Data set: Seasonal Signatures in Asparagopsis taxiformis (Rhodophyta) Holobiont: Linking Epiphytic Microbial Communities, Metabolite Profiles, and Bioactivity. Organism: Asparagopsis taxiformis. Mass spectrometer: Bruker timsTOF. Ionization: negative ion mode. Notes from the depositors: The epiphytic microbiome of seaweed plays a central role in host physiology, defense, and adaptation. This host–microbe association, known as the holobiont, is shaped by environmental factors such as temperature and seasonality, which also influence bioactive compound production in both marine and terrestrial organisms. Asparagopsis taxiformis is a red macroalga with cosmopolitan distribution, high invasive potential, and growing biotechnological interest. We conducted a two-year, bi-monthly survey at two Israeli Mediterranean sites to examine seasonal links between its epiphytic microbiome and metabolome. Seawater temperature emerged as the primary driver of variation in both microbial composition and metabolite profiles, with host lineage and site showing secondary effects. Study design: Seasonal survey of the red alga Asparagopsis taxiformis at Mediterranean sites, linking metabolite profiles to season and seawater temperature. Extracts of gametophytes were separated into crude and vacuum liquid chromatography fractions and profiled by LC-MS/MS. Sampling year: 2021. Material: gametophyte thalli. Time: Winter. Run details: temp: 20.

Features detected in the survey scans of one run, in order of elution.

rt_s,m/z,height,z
658,705.7484,1.8e3,-
658,569.2830,1.8e3,-
658,718.6925,1.8e3,3
658,719.8777,1.7e3,-
658,719.9146,1.7e3,-
658,143.1080,1.6e3,-
658,115.0402,1.6e3,-
658,738.2195,1.6e3,-
658,639.5199,1.6e3,-
658,749.5433,1.5e3,-
658,697.4079,1.3e3,-
658,737.5238,1.2e3,-
660,833.6765,3.2e3,-
660,838.5429,3.2e3,1
660,539.3258,3.2e3,1
660,715.4215,3.1e3,1
660,657.3345,3.0e3,1
660,723.4974,3.0e3,-
660,898.5632,2.9e3,-
660,443.1416,2.9e3,-
660,864.5231,2.8e3,1
660,383.1747,2.8e3,-
660,705.2155,2.5e3,-
660,735.5269,2.5e3,-
660,455.2710,2.3e3,-
660,710.2640,2.3e3,-
660,680.6196,2.2e3,-
660,311.1175,2.2e3,-
660,695.5113,2.1e3,-
660,728.5242,2.1e3,-
660,591.4297,2.1e3,-
660,719.0673,1.9e3,-
660,726.6255,1.9e3,-
660,704.7676,1.8e3,-
660,555.3097,1.8e3,-
660,343.2676,1.7e3,-
660,704.9427,1.7e3,-
660,705.8208,1.6e3,-
660,605.4463,1.6e3,-
660,823.5536,1.6e3,-
660,706.4813,1.5e3,-
660,115.0763,1.5e3,-
660,722.3032,1.5e3,-
660,680.3170,1.5e3,-
660,725.4969,1.5e3,-
660,625.3984,1.5e3,-
662,129.0558,2.8e3,-
662,719.4858,2.5e3,-
662,288.7788,2.3e3,-
662,170.8451,1.9e3,-
662,842.4764,1.9e3,-
662,253.0938,1.8e3,-
662,487.2685,1.8e3,-
662,747.5442,1.8e3,-
662,827.5812,1.6e3,-
662,421.2820,1.5e3,-
662,671.2959,1.4e3,-
664,732.3301,3.1e3,-
664,585.3603,2.9e3,-
664,845.6361,2.8e3,1
664,746.3458,2.4e3,-
664,821.5437,2.4e3,1
664,174.0773,2.3e3,-
664,813.5727,2.1e3,-
664,615.3633,2.0e3,-
664,425.1855,1.9e3,-
664,237.0989,1.8e3,-
664,473.2822,1.5e3,-
664,805.5036,1.5e3,-
666,695.5468,2.2e3,-
666,486.2730,1.5e3,-
667,115.9208,2.6e3,-
667,721.4689,2.3e3,-
667,171.1394,1.7e3,-
667,609.2352,1.5e3,-
668,158.9392,2.0e3,-
668,421.1489,1.9e3,-
668,735.4839,1.8e3,-
668,571.2599,1.7e3,-
668,736.5289,1.6e3,-
668,725.4555,1.6e3,-
670,506.3812,3.3e3,1
670,805.5470,1.8e3,-
670,250.1452,1.7e3,-
671,339.3264,1.6e3,-
671,577.1860,1.4e3,-
673,575.4318,2.5e3,-
673,538.1726,1.6e3,-
674,564.1528,2.3e3,-
675,101.9337,2.1e3,-
675,549.4528,2.0e3,-
675,320.9985,1.9e3,-
675,593.4411,1.6e3,-
675,639.4476,1.5e3,-
676,565.4468,2.3e3,-
677,325.3113,2.7e3,-
680,709.5051,3.2e3,1
681,353.3425,2.4e3,-
681,701.5227,2.2e3,-
681,517.2894,1.4e3,-
682,641.4996,3.0e3,-
682,677.4756,2.7e3,1
682,326.2703,1.8e3,-
684,723.5190,2.2e3,-
684,476.2758,2.0e3,-
684,496.2815,2.0e3,-
684,391.0213,1.9e3,-
685,640.3016,3.0e3,-
689,483.3249,2.2e3,-
690,497.3406,3.1e3,-
692,461.3630,1.8e3,-
692,216.8541,1.6e3,-
694,696.4313,3.1e3,-
696,234.9209,2.1e3,-
696,316.8897,1.8e3,-
697,174.9539,2.2e3,-
697,314.8934,1.6e3,-
698,378.8522,2.9e3,-
698,239.9120,2.4e3,-
698,137.8920,1.7e3,-
700,320.8819,2.5e3,-
700,156.9436,1.7e3,-
700,336.3276,1.2e3,-
701,176.9495,3.1e3,-
701,174.8873,2.6e3,-
701,298.8792,2.2e3,-
701,416.8154,2.2e3,-
701,132.9004,2.1e3,-
701,436.8213,2.0e3,-
701,300.8753,1.5e3,-
702,376.8563,3.0e3,-
702,356.8489,2.4e3,-
702,374.8605,1.7e3,-
702,256.8473,1.1e3,-
703,158.9390,2.7e3,-
703,100.9680,2.4e3,-
703,132.9004,2.1e3,-
703,226.8307,1.7e3,-
705,134.9733,2.3e3,-
707,274.8800,3.0e3,-
708,138.9107,2.5e3,-
710,304.8583,1.4e3,-
712,180.9266,2.7e3,-
712,119.9472,2.6e3,-
712,410.8231,1.5e3,-
712,156.9552,1.5e3,-
713,248.8958,1.6e3,-
713,368.8375,1.4e3,-
714,120.9488,1.8e3,-
715,288.8887,2.1e3,-
715,116.9727,2.1e3,-
716,458.8275,2.7e3,-
716,429.2134,1.4e3,-
717,498.8199,1.6e3,-
720,192.9115,1.8e3,-
721,178.9031,2.2e3,-
721,240.8707,2.1e3,-
722,244.9062,2.9e3,-
722,390.8321,1.8e3,-
722,162.8940,1.6e3,-
724,284.8677,2.1e3,-
725,401.8708,3.1e3,-
725,562.8000,2.4e3,-
725,381.8754,1.7e3,-
725,668.7683,1.4e3,-
725,662.7701,1.3e3,-
726,350.8397,2.4e3,-
726,652.7893,1.7e3,-
727,416.8995,3.0e3,-
727,373.8860,2.1e3,-
727,246.9429,2.0e3,-
727,456.8045,1.8e3,-
727,734.7351,1.7e3,-
727,395.8516,1.7e3,-
729,620.7852,2.6e3,-
729,840.7001,2.0e3,-
729,726.7496,1.7e3,-
729,428.8579,1.7e3,-
729,425.8490,1.6e3,-
729,348.3890,1.4e3,-
729,328.8894,1.4e3,-
730,640.7816,2.8e3,-
730,738.7592,2.2e3,-
730,771.7434,2.0e3,-
730,693.7645,1.8e3,-
730,474.8486,1.8e3,-
730,178.9632,1.7e3,-
730,428.8383,1.5e3,-
730,567.8039,1.5e3,-
731,355.8741,2.8e3,-
731,375.8560,2.5e3,-
731,641.7787,2.0e3,-
731,673.7669,2.0e3,-
731,646.7862,1.7e3,-
731,160.9496,1.6e3,-
731,556.7985,1.5e3,-
731,470.8386,1.5e3,-
731,593.8067,1.5e3,-
731,401.3710,1.4e3,-
731,450.8327,1.3e3,-
